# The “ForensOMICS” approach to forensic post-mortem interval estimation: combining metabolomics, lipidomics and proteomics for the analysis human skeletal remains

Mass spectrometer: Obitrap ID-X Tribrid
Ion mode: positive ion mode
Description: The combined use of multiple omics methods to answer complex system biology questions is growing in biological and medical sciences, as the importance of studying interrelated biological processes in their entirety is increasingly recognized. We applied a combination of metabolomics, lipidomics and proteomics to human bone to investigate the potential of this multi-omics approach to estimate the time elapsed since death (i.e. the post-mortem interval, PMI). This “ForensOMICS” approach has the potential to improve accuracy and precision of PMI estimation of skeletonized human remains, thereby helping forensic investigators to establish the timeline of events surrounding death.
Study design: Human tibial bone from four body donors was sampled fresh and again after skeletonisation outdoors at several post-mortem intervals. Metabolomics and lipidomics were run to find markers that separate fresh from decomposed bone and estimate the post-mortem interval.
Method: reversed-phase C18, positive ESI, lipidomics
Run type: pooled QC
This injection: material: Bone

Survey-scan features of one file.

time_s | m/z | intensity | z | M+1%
482 | 852.691 | 1.5e6 | 1 | 55
482 | 740.602 | 1.3e6 | 1 | 46
482 | 799.647 | 1.1e6 | - | -
482 | 772.616 | 9.9e5 | - | -
482 | 564.534 | 9.9e5 | 1 | 34
482 | 686.628 | 9.8e5 | 1 | 69
482 | 609.592 | 9.6e5 | 1 | 41
482 | 712.606 | 8.8e5 | 1 | 46
482 | 582.592 | 8.0e5 | - | -
482 | 422.384 | 7.6e5 | - | -
482 | 828.654 | 7.1e5 | 1 | 82
482 | 684.575 | 6.1e5 | - | -
482 | 378.358 | 5.8e5 | - | -
482 | 510.436 | 5.2e5 | - | -
482 | 1024.835 | 5.0e5 | 1 | 61
482 | 641.571 | 3.9e5 | - | -
483 | 803.599 | 3.8e5 | - | -
483 | 970.762 | 3.6e5 | - | -
483 | 537.535 | 1.2e6 | 1 | 39
483 | 607.428 | 5.1e5 | - | -
484 | 1008.841 | 4.5e5 | - | -
484 | 712.570 | 4.3e5 | - | -
485 | 804.634 | 7.7e5 | 1 | 51
485 | 848.270 | 5.7e5 | 1 | 68
486 | 511.471 | 7.2e5 | 1 | 40
486 | 621.769 | 5.5e5 | - | -
486 | 776.638 | 4.2e5 | - | -
486 | 568.734 | 3.8e5 | - | -
486 | 556.529 | 6.9e5 | - | -
486 | 807.649 | 4.1e5 | - | -
487 | 792.633 | 9.1e5 | - | -
487 | 946.152 | 3.5e5 | - | -
487 | 923.692 | 1.1e6 | - | -
487 | 897.677 | 4.8e5 | - | -
488 | 941.782 | 2.0e6 | - | -
488 | 559.469 | 1.1e6 | 1 | 38
488 | 519.477 | 6.9e5 | - | -
488 | 738.586 | 5.2e5 | - | -
488 | 622.104 | 4.8e5 | - | -
488 | 808.664 | 4.5e5 | - | -
488 | 788.640 | 3.9e5 | - | -
488 | 892.721 | 1.8e6 | - | -
488 | 925.707 | 1.8e6 | 1 | 57
488 | 554.513 | 1.1e6 | 1 | 45
488 | 842.669 | 6.1e5 | - | -
488 | 1016.809 | 4.4e5 | - | -
488 | 906.697 | 4.4e5 | - | -
488 | 550.418 | 3.7e5 | - | -
488 | 736.571 | 3.7e5 | - | -
489 | 553.538 | 1.1e6 | - | -
489 | 826.638 | 5.3e5 | 1 | 68
489 | 832.665 | 4.5e5 | - | -
489 | 742.618 | 4.5e5 | - | -
489 | 563.736 | 4.2e5 | - | -
489 | 638.972 | 4.1e5 | - | -
489 | 574.516 | 3.6e5 | - | -
490 | 534.524 | 1.3e6 | 1 | 40
490 | 932.715 | 4.3e5 | - | -
490 | 1146.324 | 2.0e6 | 1 | 99
490 | 1175.355 | 7.5e5 | 1 | 85
491 | 750.586 | 1.2e6 | 1 | 55
491 | 739.626 | 1.2e6 | - | -
491 | 1174.354 | 6.2e5 | - | -
492 | 952.733 | 1.6e6 | - | -
492 | 726.586 | 1.1e6 | 1 | 50
492 | 711.595 | 1.0e6 | - | -
492 | 868.684 | 4.9e5 | - | -
492 | 698.591 | 4.8e5 | - | -
492 | 987.767 | 3.7e5 | - | -
493 | 810.644 | 1.9e6 | 1 | 49
493 | 822.679 | 1.7e6 | - | -
493 | 752.601 | 1.6e6 | 1 | 58
493 | 796.664 | 1.6e6 | 1 | 60
493 | 540.534 | 1.5e6 | 1 | 44
493 | 795.652 | 1.3e6 | - | -
493 | 851.712 | 1.2e6 | 1 | 26
493 | 814.637 | 6.5e5 | 1 | 78
493 | 942.787 | 6.2e5 | - | -
493 | 781.635 | 5.8e5 | - | -
493 | 824.694 | 5.2e5 | 1 | 82
493 | 621.770 | 4.4e5 | - | -
493 | 755.619 | 4.1e5 | - | -
493 | 1006.828 | 4.0e5 | 1 | 83
493 | 580.429 | 3.5e5 | - | -
494 | 585.484 | 2.1e6 | 1 | 48
494 | 545.492 | 8.3e5 | 1 | 30
494 | 828.653 | 4.8e5 | - | -
495 | 958.803 | 1.7e6 | 1 | 55
495 | 856.684 | 7.9e5 | 1 | 54
496 | 519.042 | 4.5e5 | - | -
496 | 840.652 | 4.2e5 | - | -
496 | 792.633 | 1.5e6 | 1 | 57
496 | 790.621 | 1.0e6 | - | -
496 | 924.698 | 6.9e5 | - | -
496 | 1125.825 | 6.6e5 | - | -
496 | 781.620 | 6.3e5 | - | -
496 | 909.794 | 3.6e5 | - | -
496 | 774.623 | 3.6e5 | - | -
496 | 799.604 | 3.6e5 | - | -
497 | 877.728 | 1.5e6 | - | -
497 | 949.711 | 1.2e6 | 1 | 77
497 | 782.614 | 1.2e6 | 1 | 55
497 | 548.393 | 8.3e5 | - | -
497 | 819.652 | 8.0e5 | - | -
497 | 854.668 | 7.5e5 | 1 | 61
497 | 568.400 | 5.5e5 | - | -
497 | 885.715 | 4.4e5 | - | -
497 | 800.559 | 4.2e5 | - | -
497 | 872.696 | 3.9e5 | - | -
498 | 808.629 | 6.9e5 | - | -
498 | 566.550 | 5.0e5 | - | -
498 | 796.626 | 4.3e5 | - | -
498 | 728.637 | 3.9e5 | - | -
499 | 890.706 | 1.4e6 | - | -
499 | 818.649 | 1.4e6 | - | -
499 | 833.648 | 1.3e6 | 1 | 43
499 | 846.679 | 1.2e6 | 1 | 73
499 | 682.561 | 5.5e5 | 1 | 56
499 | 803.661 | 8.5e5 | - | -
499 | 921.681 | 4.9e5 | - | -
499 | 809.631 | 4.5e5 | - | -
499 | 760.540 | 4.2e5 | - | -
499 | 959.695 | 4.0e5 | - | -
500 | 798.643 | 1.3e6 | - | -
500 | 730.608 | 3.6e5 | - | -
501 | 825.662 | 2.1e6 | - | -
501 | 916.721 | 1.9e6 | - | -
501 | 848.694 | 1.8e6 | - | -
501 | 968.739 | 1.2e6 | - | -
501 | 712.607 | 9.2e5 | 1 | 33
501 | 712.233 | 8.0e5 | - | -
501 | 549.062 | 3.9e5 | - | -
501 | 924.138 | 3.6e5 | - | -
501 | 778.617 | 7.7e5 | 1 | 54
501 | 713.234 | 6.6e5 | 1 | 52
501 | 740.638 | 6.4e5 | - | -
501 | 592.753 | 5.8e5 | - | -
501 | 553.724 | 5.6e5 | - | -
501 | 822.642 | 5.2e5 | - | -
501 | 367.336 | 4.7e5 | - | -
501 | 568.734 | 4.0e5 | - | -
501 | 634.539 | 3.7e5 | - | -
501 | 438.342 | 3.7e5 | - | -
502 | 985.710 | 4.8e5 | - | -
502 | 708.576 | 1.0e6 | 1 | 48
503 | 660.555 | 1.2e6 | 1 | 51
503 | 917.717 | 9.7e5 | - | -
503 | 549.487 | 7.9e5 | - | -
503 | 696.576 | 4.1e5 | - | -
503 | 1141.819 | 4.0e5 | - | -
503 | 926.757 | 3.6e5 | - | -
503 | 928.758 | 1.7e6 | 1 | 76
503 | 369.352 | 1.5e6 | 1 | 26
503 | 994.752 | 1.0e6 | 1 | 70
503 | 978.757 | 8.5e5 | 1 | 60
503 | 849.698 | 8.3e5 | - | -
503 | 602.513 | 5.5e5 | - | -
503 | 983.793 | 5.4e5 | - | -
503 | 574.482 | 5.2e5 | - | -
503 | 857.686 | 5.2e5 | - | -
503 | 998.787 | 4.9e5 | - | -
503 | 686.570 | 4.9e5 | - | -
503 | 829.614 | 4.2e5 | - | -
504 | 933.714 | 4.9e5 | - | -
505 | 956.786 | 1.5e6 | 1 | 65
505 | 589.479 | 6.9e5 | 1 | 42
505 | 632.597 | 4.7e5 | - | -
505 | 767.656 | 4.1e5 | - | -
505 | 924.138 | 3.8e5 | - | -
505 | 550.419 | 3.8e5 | - | -
505 | 888.109 | 3.6e5 | - | -
505 | 967.315 | 1.2e6 | 1 | 84
505 | 966.314 | 1.1e6 | - | -
505 | 844.664 | 6.4e5 | 1 | 60
505 | 865.594 | 3.8e5 | - | -
506 | 882.699 | 8.0e5 | - | -
506 | 976.741 | 4.4e5 | - | -
506 | 563.737 | 4.1e5 | - | -
506 | 735.596 | 4.0e5 | - | -
506 | 873.697 | 3.5e5 | - | -
506 | 788.639 | 1.9e6 | - | -
506 | 816.670 | 1.0e6 | - | -
506 | 700.608 | 6.4e5 | - | -
506 | 843.630 | 5.0e5 | - | -
506 | 810.677 | 4.9e5 | - | -
507 | 607.428 | 5.4e5 | - | -
508 | 742.618 | 1.5e6 | 1 | 44
508 | 734.593 | 8.1e5 | - | -
508 | 942.736 | 1.4e6 | - | -
508 | 789.642 | 1.0e6 | - | -
508 | 883.701 | 1.0e6 | - | -
508 | 592.419 | 5.9e5 | - | -
508 | 817.674 | 5.9e5 | - | -
508 | 733.552 | 5.4e5 | - | -
508 | 875.713 | 5.4e5 | - | -
508 | 827.711 | 4.9e5 | 1 | 68
508 | 760.609 | 4.7e5 | - | -
508 | 658.474 | 4.5e5 | - | -
508 | 880.682 | 3.7e5 | - | -
509 | 757.634 | 9.4e5 | - | -
509 | 961.750 | 8.6e5 | - | -
509 | 876.691 | 5.7e5 | - | -
509 | 731.578 | 4.0e5 | - | -
509 | 539.049 | 3.5e5 | - | -
509 | 829.614 | 3.6e5 | - | -
510 | 809.698 | 1.3e6 | 1 | 75
510 | 602.442 | 5.0e5 | - | -
511 | 616.496 | 5.7e5 | - | -
511 | 853.690 | 5.3e5 | - | -
511 | 815.677 | 5.0e5 | - | -
511 | 781.670 | 1.9e6 | - | -
511 | 759.573 | 1.5e6 | - | -
511 | 744.649 | 1.4e6 | 1 | 67
511 | 983.256 | 1.3e6 | 1 | 66
511 | 841.692 | 1.2e6 | - | -
511 | 760.576 | 1.2e6 | - | -
511 | 891.708 | 1.0e6 | - | -
511 | 982.255 | 1.0e6 | - | -
511 | 926.747 | 8.1e5 | - | -
511 | 551.503 | 7.9e5 | - | -
511 | 878.703 | 7.8e5 | - | -
511 | 722.591 | 7.6e5 | - | -
511 | 505.891 | 7.0e5 | - | -
511 | 886.726 | 6.6e5 | 1 | 68
511 | 791.592 | 6.1e5 | - | -
511 | 1018.825 | 6.0e5 | - | -
511 | 660.985 | 5.5e5 | - | -
511 | 800.559 | 5.5e5 | - | -
511 | 666.639 | 5.1e5 | - | -
511 | 714.602 | 4.7e5 | - | -
511 | 1002.757 | 4.5e5 | - | -
511 | 958.732 | 4.3e5 | - | -
511 | 1002.829 | 4.2e5 | - | -
511 | 519.042 | 4.2e5 | - | -
511 | 609.592 | 4.1e5 | - | -
511 | 1007.790 | 4.0e5 | - | -
511 | 593.513 | 3.7e5 | - | -
511 | 874.674 | 3.6e5 | - | -
511 | 757.594 | 3.6e5 | - | -
511 | 596.560 | 3.5e5 | - | -
512 | 807.683 | 8.6e5 | - | -
513 | 862.674 | 2.0e6 | 1 | 59
513 | 615.490 | 1.8e6 | - | -
513 | 761.651 | 1.7e6 | 1 | 44
513 | 835.713 | 9.9e5 | - | -
513 | 550.553 | 9.0e5 | - | -
513 | 899.693 | 7.9e5 | - | -
513 | 879.610 | 7.6e5 | 1 | 71
513 | 1184.843 | 4.8e5 | - | -
513 | 749.611 | 4.2e5 | - | -
513 | 760.540 | 4.1e5 | - | -
513 | 977.746 | 3.9e5 | - | -
513 | 822.572 | 3.9e5 | - | -
513 | 425.367 | 3.9e5 | - | -
513 | 843.704 | 3.8e5 | - | -
513 | 696.649 | 4.7e5 | - | -
513 | 1009.739 | 4.6e5 | - | -
513 | 532.384 | 4.2e5 | - | -
513 | 476.306 | 3.7e5 | - | -
513 | 553.725 | 3.6e5 | - | -
514 | 810.673 | 1.3e6 | - | -
514 | 588.531 | 7.8e5 | - | -
514 | 545.492 | 6.9e5 | - | -
514 | 611.607 | 4.9e5 | - | -
514 | 717.519 | 4.0e5 | - | -
515 | 831.692 | 1.6e6 | 1 | 42
515 | 619.529 | 1.3e6 | 1 | 33
515 | 908.713 | 8.0e5 | - | -
515 | 774.622 | 7.1e5 | 1 | 54
516 | 1004.773 | 6.2e5 | - | -
516 | 1008.800 | 5.8e5 | - | -
517 | 913.750 | 1.7e6 | - | -
517 | 870.734 | 1.7e6 | 1 | 60
517 | 844.632 | 4.3e5 | - | -
517 | 622.104 | 3.8e5 | - | -
517 | 554.059 | 3.7e5 | - | -
517 | 721.573 | 5.5e5 | - | -
518 | 901.709 | 1.3e6 | 1 | 31
518 | 1005.776 | 4.2e5 | - | -
518 | 779.657 | 1.4e6 | - | -
518 | 980.772 | 1.4e6 | 1 | 65
518 | 909.715 | 1.1e6 | - | -
518 | 842.697 | 4.8e5 | - | -
518 | 854.668 | 4.6e5 | - | -
518 | 923.289 | 4.2e5 | - | -
518 | 1024.832 | 3.5e5 | - | -
518 | 1010.855 | 3.5e5 | - | -
519 | 843.630 | 6.7e5 | - | -
519 | 884.710 | 6.6e5 | - | -
519 | 698.592 | 5.1e5 | - | -
519 | 618.581 | 4.7e5 | - | -
519 | 922.288 | 4.1e5 | - | -
519 | 811.603 | 5.5e5 | 1 | 59
519 | 574.555 | 5.2e5 | - | -
520 | 592.565 | 1.2e6 | 1 | 40
520 | 513.888 | 4.2e5 | - | -
520 | 528.406 | 3.9e5 | - | -
521 | 970.818 | 9.1e5 | - | -
521 | 809.697 | 1.5e6 | 1 | 65
521 | 911.732 | 1.4e6 | - | -
521 | 869.722 | 1.4e6 | - | -
521 | 935.733 | 1.3e6 | - | -
521 | 971.758 | 1.3e6 | - | -
521 | 802.654 | 9.8e5 | 1 | 56
521 | 578.078 | 6.6e5 | - | -
521 | 1108.768 | 5.4e5 | - | -
521 | 1023.788 | 4.7e5 | - | -
521 | 640.535 | 3.6e5 | - | -
522 | 748.619 | 1.0e6 | 1 | 55
522 | 954.820 | 5.3e5 | - | -
522 | 700.570 | 4.9e5 | - | -
522 | 550.418 | 4.2e5 | - | -
522 | 724.608 | 1.7e6 | 1 | 55
522 | 835.713 | 1.4e6 | 1 | 53
522 | 712.571 | 1.3e6 | 1 | 53
522 | 607.429 | 5.4e5 | - | -
523 | 976.742 | 4.8e5 | - | -
523 | 539.049 | 3.5e5 | - | -
524 | 910.729 | 1.8e6 | - | -
524 | 934.730 | 1.6e6 | - | -
524 | 751.626 | 1.4e6 | - | -
524 | 828.672 | 9.1e5 | 1 | 61
524 | 644.597 | 5.9e5 | - | -
524 | 888.690 | 4.3e5 | - | -
524 | 1008.843 | 4.0e5 | - | -
524 | 1007.791 | 3.6e5 | - | -
524 | 852.690 | 1.4e6 | 1 | 61
524 | 738.587 | 9.1e5 | 1 | 60
524 | 662.571 | 5.1e5 | - | -
524 | 731.541 | 4.1e5 | - | -
524 | 663.573 | 3.7e5 | - | -
525 | 989.782 | 1.0e6 | - | -
525 | 1169.851 | 7.6e5 | - | -
525 | 802.624 | 4.9e5 | - | -
525 | 1020.767 | 4.7e5 | - | -
525 | 977.743 | 4.0e5 | - | -
526 | 960.747 | 1.6e6 | - | -
526 | 1006.786 | 7.3e5 | - | -
526 | 914.706 | 6.8e5 | - | -
526 | 583.075 | 4.4e5 | - | -
526 | 684.562 | 3.9e5 | - | -
526 | 568.734 | 3.7e5 | - | -
526 | 616.488 | 3.6e5 | - | -
526 | 836.694 | 7.7e5 | - | -
526 | 996.774 | 6.9e5 | - | -
527 | 953.818 | 1.7e6 | - | -
527 | 965.709 | 4.4e5 | - | -
527 | 714.660 | 3.9e5 | - | -
527 | 510.436 | 5.6e5 | - | -
527 | 1053.767 | 4.7e5 | - | -
527 | 921.679 | 4.2e5 | - | -
528 | 620.596 | 5.9e5 | - | -
528 | 682.998 | 4.6e5 | - | -
528 | 621.770 | 4.5e5 | - | -
528 | 497.424 | 3.5e5 | - | -
528 | 740.602 | 1.1e6 | 1 | 52
528 | 936.820 | 1.1e6 | 1 | 79
528 | 726.624 | 8.9e5 | 1 | 57
528 | 923.690 | 6.0e5 | 1 | 46
528 | 658.474 | 4.6e5 | - | -
528 | 580.429 | 4.3e5 | - | -
528 | 620.437 | 4.2e5 | - | -
528 | 923.636 | 4.1e5 | - | -
529 | 834.613 | 1.0e6 | - | -
529 | 904.691 | 7.9e5 | - | -
529 | 716.551 | 5.9e5 | - | -
529 | 833.668 | 5.8e5 | - | -
529 | 698.593 | 5.6e5 | - | -
529 | 997.777 | 5.4e5 | - | -
529 | 964.714 | 5.0e5 | - | -
529 | 950.717 | 4.2e5 | - | -
530 | 568.565 | 1.3e6 | 1 | 40
530 | 600.534 | 1.0e6 | - | -
530 | 855.669 | 6.5e5 | - | -
530 | 572.503 | 5.2e5 | - | -
530 | 541.450 | 4.9e5 | - | -
530 | 624.555 | 4.5e5 | - | -
530 | 767.621 | 3.7e5 | - | -
531 | 979.834 | 1.3e6 | - | -
531 | 872.696 | 6.5e5 | - | -
531 | 860.698 | 6.1e5 | - | -
531 | 1017.812 | 4.1e5 | - | -
531 | 829.649 | 3.7e5 | - | -
531 | 804.669 | 2.0e6 | 1 | 53
531 | 988.778 | 1.3e6 | - | -
531 | 962.834 | 1.2e6 | 1 | 59
531 | 792.562 | 1.1e6 | - | -
531 | 816.671 | 1.0e6 | - | -
531 | 808.701 | 8.5e5 | 1 | 55
531 | 645.497 | 7.5e5 | - | -
531 | 898.715 | 6.9e5 | - | -
531 | 586.519 | 5.9e5 | - | -
531 | 519.042 | 5.4e5 | - | -
531 | 837.696 | 5.3e5 | - | -
531 | 378.358 | 4.8e5 | - | -
531 | 945.650 | 4.5e5 | - | -
531 | 820.597 | 4.3e5 | - | -
531 | 702.500 | 4.3e5 | - | -
531 | 614.447 | 4.1e5 | - | -
531 | 1006.829 | 3.7e5 | - | -
